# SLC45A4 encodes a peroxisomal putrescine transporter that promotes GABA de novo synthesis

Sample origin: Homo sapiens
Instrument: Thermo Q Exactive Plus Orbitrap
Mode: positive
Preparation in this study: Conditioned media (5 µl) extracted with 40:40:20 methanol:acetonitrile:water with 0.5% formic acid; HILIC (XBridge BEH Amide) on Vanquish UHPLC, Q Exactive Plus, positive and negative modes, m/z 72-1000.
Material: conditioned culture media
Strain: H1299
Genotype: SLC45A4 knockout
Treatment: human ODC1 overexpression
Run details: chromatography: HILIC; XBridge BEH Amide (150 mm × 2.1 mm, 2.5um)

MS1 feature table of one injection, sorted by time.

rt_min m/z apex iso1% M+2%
14.10 244.227 4.6e4 - -
14.10 177.038 4.5e4 - -
14.12 185.165 4.5e4 - -
14.12 89.116 4.5e4 - -
14.13 160.062 6.0e4 - -
14.19 247.227 5.6e4 - -
14.19 503.330 4.7e4 - -
14.22 366.140 5.1e4 - -
14.24 230.248 6.6e4 - -
14.24 350.327 4.5e4 - -
14.31 371.252 4.5e4 - -
14.33 264.144 4.5e4 - -
14.43 107.967 6.9e4 - -
14.50 241.148 4.5e4 - -
14.52 371.252 5.3e4 - -
14.56 327.201 4.5e4 - -
14.59 158.067 4.7e4 - -
14.60 215.125 5.4e4 - -
14.68 451.289 4.5e4 - -
14.68 153.103 4.6e4 - -
14.71 414.270 5.0e4 - -
14.77 371.252 5.4e4 - -
14.80 181.134 5.1e4 - -
14.82 503.330 4.5e4 - -
14.82 244.227 4.5e4 - -
14.84 178.134 4.7e4 - -
14.84 115.062 4.5e4 - -
14.92 650.396 4.6e4 - -
14.99 420.280 6.5e4 - -
15.06 309.218 4.5e4 - -
15.08 179.118 4.5e4 - -
15.17 197.968 5.1e4 - -
15.17 213.160 5.0e4 - -
15.18 182.139 4.5e4 - -
15.22 437.793 4.5e4 - -
15.23 240.885 5.3e4 - -
15.30 253.045 4.8e4 - -
15.33 184.889 9.0e4 - -
15.36 540.331 5.3e4 - -
15.38 197.090 8.6e4 - -
15.39 650.396 5.2e4 - -
15.39 628.383 5.0e4 - -
15.43 415.780 4.7e4 - -
15.43 584.357 4.8e4 - -
15.45 503.331 6.2e4 - -
15.45 112.076 4.5e4 - -
15.46 518.317 8.0e4 - -
15.46 309.218 5.1e4 - -
15.46 327.202 4.8e4 - -
15.46 135.115 4.5e4 - -
15.47 335.182 6.1e4 - -
15.48 495.315 5.0e4 - -
15.48 230.917 5.3e4 - -
15.49 168.946 4.9e4 - -
15.49 395.239 4.8e4 - -
15.49 368.255 4.5e4 - -
15.51 205.033 4.6e4 - -
15.51 239.978 5.1e4 - -
15.52 446.260 6.0e4 - -
15.52 298.186 1.4e5 - -
15.52 280.955 8.2e4 - -
15.52 437.793 5.3e4 - -
15.52 386.202 4.8e4 - -
15.54 104.993 1.8e5 - -
15.54 119.086 6.0e4 - -
15.55 202.994 5.9e4 - -
15.56 178.123 1.9e5 - -
15.56 144.928 9.6e4 - -
15.56 157.975 5.0e4 - -
15.57 186.996 8.1e4 - -
15.57 89.116 4.5e4 - -
15.58 222.005 1.1e5 - -
15.58 368.255 4.6e4 - -
15.58 402.234 1.1e5 - -
15.58 222.055 5.8e4 - -
15.58 191.103 4.8e4 - -
15.59 430.265 8.9e4 - -
15.59 473.302 6.0e4 - -
15.59 329.007 6.0e4 - -
15.59 252.189 5.1e4 - -
15.59 258.103 4.7e4 - -
15.60 314.181 3.1e5 - -
15.60 175.001 1.5e5 - -
15.60 429.275 6.1e4 - -
15.60 302.244 4.7e4 - -
15.61 104.108 1.5e5 - -
15.61 206.028 1.3e5 - -
15.62 116.090 9.1e4 - -
15.63 184.046 1.6e5 - -
15.63 219.110 1.5e5 - -
15.63 127.087 1.3e5 - -
15.63 140.002 1.2e5 - -
15.63 161.081 8.1e4 - -
15.63 119.086 6.4e4 - -
15.63 224.149 5.7e4 - -
15.63 152.203 1.6e5 - -
15.63 90.092 1.6e5 - -
15.63 247.004 1.6e5 - -
15.63 416.250 1.3e5 - -
15.63 206.078 9.4e4 - -
